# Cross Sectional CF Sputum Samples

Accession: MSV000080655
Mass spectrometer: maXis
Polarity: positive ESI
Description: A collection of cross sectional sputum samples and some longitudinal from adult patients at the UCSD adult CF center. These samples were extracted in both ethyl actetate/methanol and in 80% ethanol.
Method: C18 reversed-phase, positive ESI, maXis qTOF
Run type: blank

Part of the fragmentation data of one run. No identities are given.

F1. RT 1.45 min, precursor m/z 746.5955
main peaks (> 15 %): [184.0726, 185.0752]
other peaks (≤ 15 %): [263.2409, 311.0459, 559.4983, 267.1255, 587.6808, 81.0725, 381.2560, 604.5317, 606.6352, 605.5536, 240.8456, 360.1349, 598.3549, 186.0837, 412.9564, 331.1915]

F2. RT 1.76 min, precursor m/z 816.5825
main peaks (> 15 %): [184.0731, 185.0776]
other peaks (≤ 15 %): [207.9989, 124.9991, 186.0729, 812.5574, 146.9803, 631.5534, 757.5195, 606.5457, 264.2681, 813.6138, 814.6920, 605.5314, 758.5205, 813.6816, 759.5265, 633.5298]

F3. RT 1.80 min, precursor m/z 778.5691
main peaks (> 15 %): [184.0732, 389.3141, 146.9831, 185.0736, 361.2764, 605.5447]
other peaks (≤ 15 %): [387.2914, 634.5596, 186.0716, 339.2868, 374.9213, 164.0102, 338.1049, 467.2494, 123.1141, 364.2857, 341.2986, 577.5479]

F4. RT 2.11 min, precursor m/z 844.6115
main peaks (> 15 %): [184.0720, 842.6118, 784.5398, 86.0972, 783.5228]
other peaks (≤ 15 %): [697.5397, 785.5454, 233.0219, 466.3600, 50.9356, 146.9792, 638.4600, 179.1427, 800.5867, 599.4986, 720.5140, 789.5554, 660.5442]

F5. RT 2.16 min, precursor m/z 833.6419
main peaks (> 15 %): [184.0739, 776.5997]
other peaks (≤ 15 %): [747.4931, 768.5631, 363.2901, 389.3083, 833.6518, 792.4737, 775.5334, 649.5305, 698.5363, 774.5809, 140.1864, 133.0974, 120.9662, 186.1597, 229.9761, 830.6744]

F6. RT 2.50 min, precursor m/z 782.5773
main peaks (> 15 %): [184.0732]
other peaks (≤ 15 %): [146.9799, 185.0744, 540.4751, 724.5336, 723.5316, 339.2855, 264.2687, 601.5170, 725.5089, 565.0942, 209.0102, 723.4874, 164.0051, 726.6369, 171.1195, 337.2761, 133.0952]

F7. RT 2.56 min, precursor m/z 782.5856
main peaks (> 15 %): [184.0726, 146.9817]
other peaks (≤ 15 %): [86.0948, 389.3061, 725.5074, 185.0778, 664.4577, 723.5070, 236.2360, 782.5792, 125.0018, 724.5047, 226.8995, 254.2433, 587.8497, 101.0554, 93.0667, 97.1002]

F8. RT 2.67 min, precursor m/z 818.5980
main peaks (> 15 %): [184.0729, 86.0953]
other peaks (≤ 15 %): [185.0770, 757.5048, 146.9785, 816.5905, 759.5224, 818.6028, 633.5278, 762.5442, 703.2498, 816.6375, 760.5209, 124.9953, 283.9926, 87.0460, 382.0134, 428.2482]

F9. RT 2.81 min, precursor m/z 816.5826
main peaks (> 15 %): [184.0730, 207.9965, 185.0773]
other peaks (≤ 15 %): [814.6219, 606.5488, 757.5160, 605.5416, 632.5629, 816.5803, 223.1365, 190.9888, 633.5154, 86.0985, 760.4919, 146.9895, 207.9482, 308.1920, 812.5215]

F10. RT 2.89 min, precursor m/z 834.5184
main peaks (> 15 %): [184.0730, 748.4852, 146.9783, 747.4889, 831.6532, 361.2707, 774.5775, 649.5086, 834.5112]
other peaks (≤ 15 %): [776.5453, 85.1003, 768.5832, 86.0993, 773.5125, 731.5366, 698.5132, 185.0734, 653.5441]

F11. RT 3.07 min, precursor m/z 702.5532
main peaks (> 15 %): [184.0732, 339.2867, 185.0754, 340.2927]
other peaks (≤ 15 %): [86.0955, 206.8920, 216.9240, 133.0885, 82.9503, 125.0006, 155.1517, 357.1467, 392.2931, 561.5328, 184.1153, 162.0535, 639.4722, 398.3839]

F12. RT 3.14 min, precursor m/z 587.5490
main peaks (> 15 %): [587.5500, 184.8893, 460.3314]
other peaks (≤ 15 %): [90.9757, 89.0588, 135.1119, 133.0953, 135.0009, 391.2619, 199.1303, 577.5911, 337.1046, 259.9682, 270.2410, 176.0751, 326.1251, 165.9277, 344.7681]

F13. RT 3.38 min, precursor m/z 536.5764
main peaks (> 15 %): [282.2784, 536.5734, 283.2815, 281.2912]
other peaks (≤ 15 %): [299.3066, 284.8137, 198.8619, 87.9831, 281.1353, 123.0433, 184.9059, 176.0609, 162.9940, 226.9562, 284.2850, 210.8936, 359.9273, 159.9619]

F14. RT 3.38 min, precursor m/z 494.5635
main peaks (> 15 %): [494.5629, 135.0076, 147.0251, 90.9767, 212.0355]
other peaks (≤ 15 %): [299.1161, 211.1766, 246.0126, 363.1712, 248.1248, 208.9409, 253.1349, 232.9034, 240.1550, 189.0648, 264.1996, 186.8926, 187.8450]

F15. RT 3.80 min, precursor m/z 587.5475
main peaks (> 15 %): [587.5453]
other peaks (≤ 15 %): [90.9768, 193.0852, 80.9599, 185.8860, 134.0210, 138.9114, 244.8496, 107.9682, 281.2525, 283.2563, 352.9586, 422.3208, 186.8956, 162.9935, 233.0278, 320.0862, 132.9806]

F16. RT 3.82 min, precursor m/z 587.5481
main peaks (> 15 %): [587.5492]
other peaks (≤ 15 %): [206.0434, 99.0473, 264.2711, 395.8403, 237.1122, 316.1330, 459.3271, 177.1079, 233.1101, 584.7793, 168.8235, 198.8622, 133.0012, 93.0764, 158.0221, 226.9563, 301.1381]

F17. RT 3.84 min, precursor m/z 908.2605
main peaks (> 15 %): [355.0704, 429.0854, 356.0693, 299.0624, 239.0952, 359.0251, 313.1096, 216.9285, 357.0675, 768.5886, 505.0950, 431.0853, 415.0505, 430.0909, 357.1083, 432.0834, 233.0336, 519.1030]

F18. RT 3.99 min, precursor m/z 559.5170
main peaks (> 15 %): [559.5166]
other peaks (≤ 15 %): [226.9528, 162.0482, 307.8990, 134.0187, 87.9796, 135.0771, 162.9979, 234.9012, 242.8770, 158.9667, 258.9979, 108.9869, 180.8925, 264.2711, 140.9006, 216.9296, 239.1460]

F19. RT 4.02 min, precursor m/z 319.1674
main peaks (> 15 %): [319.1628, 213.1107, 145.0772, 198.0727, 237.1086]
other peaks (≤ 15 %): [214.1166, 278.1426, 163.0571, 161.1008, 238.1079, 80.9511, 300.1148, 247.0871, 184.0910, 211.0068, 268.1506, 212.1027, 274.1176]
